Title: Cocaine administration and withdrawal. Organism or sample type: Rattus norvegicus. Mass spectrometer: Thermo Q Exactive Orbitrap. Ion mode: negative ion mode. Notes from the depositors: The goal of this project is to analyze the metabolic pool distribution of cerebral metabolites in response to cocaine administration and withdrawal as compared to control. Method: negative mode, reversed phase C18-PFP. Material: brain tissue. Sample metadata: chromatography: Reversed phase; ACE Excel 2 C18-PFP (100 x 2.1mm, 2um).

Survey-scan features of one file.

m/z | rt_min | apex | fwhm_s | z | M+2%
438.0 | 1.38 | 8.4e4 | 2 | 1 | 14
194.0 | 1.38 | 6.4e4 | 2 | 1 | -
243.0 | 1.39 | 1.2e6 | 2 | 1 | 2
133.1 | 1.39 | 7.0e5 | 2 | 1 | -
487.0 | 1.39 | 7.0e5 | 2 | 1 | 6
111.0 | 1.39 | 6.0e5 | 2 | - | -
377.0 | 1.39 | 6.0e4 | 2 | 1 | -
220.1 | 1.39 | 8.0e4 | 2 | 1 | -
130.0 | 1.40 | 5.3e5 | 2 | 1 | -
393.1 | 1.40 | 8.1e4 | 2 | 1 | 11
462.0 | 1.41 | 8.3e4 | 1 | - | -
218.1 | 1.42 | 1.5e6 | 2 | 1 | -
437.0 | 1.42 | 3.2e5 | 2 | 1 | 5
232.0 | 1.44 | 6.9e4 | 2 | 1 | 5
204.0 | 1.45 | 8.2e4 | 2 | 1 | 8
384.2 | 1.45 | 6.0e4 | 2 | 1 | -
247.0 | 1.46 | 1.5e5 | 3 | 1 | 8
247.1 | 1.47 | 9.5e4 | 2 | 1 | 12
443.2 | 1.48 | 2.1e5 | 2 | 1 | 6
283.1 | 1.49 | 2.3e5 | 2 | 1 | 7
314.1 | 1.49 | 7.8e4 | 2 | 1 | 6
405.2 | 1.52 | 2.7e5 | 2 | 1 | 4
673.1 | 1.53 | 1.6e5 | 2 | 1 | -
267.1 | 1.54 | 3.7e6 | 2 | 1 | 2
802.8 | 1.54 | 4.6e5 | 2 | 1 | 8
275.2 | 1.54 | 3.6e5 | 2 | 1 | 3
542.9 | 1.54 | 6.5e4 | 2 | 1 | 7
534.9 | 1.54 | 6.4e5 | 1 | 1 | 5
208.1 | 1.54 | 1.1e5 | 2 | 1 | 2
802.1 | 1.54 | 6.4e4 | 2 | - | -
135.0 | 1.54 | 5.6e4 | 2 | 1 | -
429.2 | 1.56 | 9.1e4 | 2 | 1 | 5
380.2 | 1.57 | 2.1e5 | 2 | 1 | 4
259.2 | 1.58 | 6.1e4 | 2 | 1 | -
282.1 | 1.59 | 1.1e6 | 2 | 1 | 5
565.0 | 1.59 | 1.1e5 | 2 | 1 | -
412.1 | 1.59 | 9.8e4 | 2 | 1 | 7
203.0 | 1.59 | 8.5e4 | 2 | - | -
848.0 | 1.59 | 7.6e4 | 2 | 1 | 18
251.1 | 1.61 | 7.8e4 | 2 | - | -
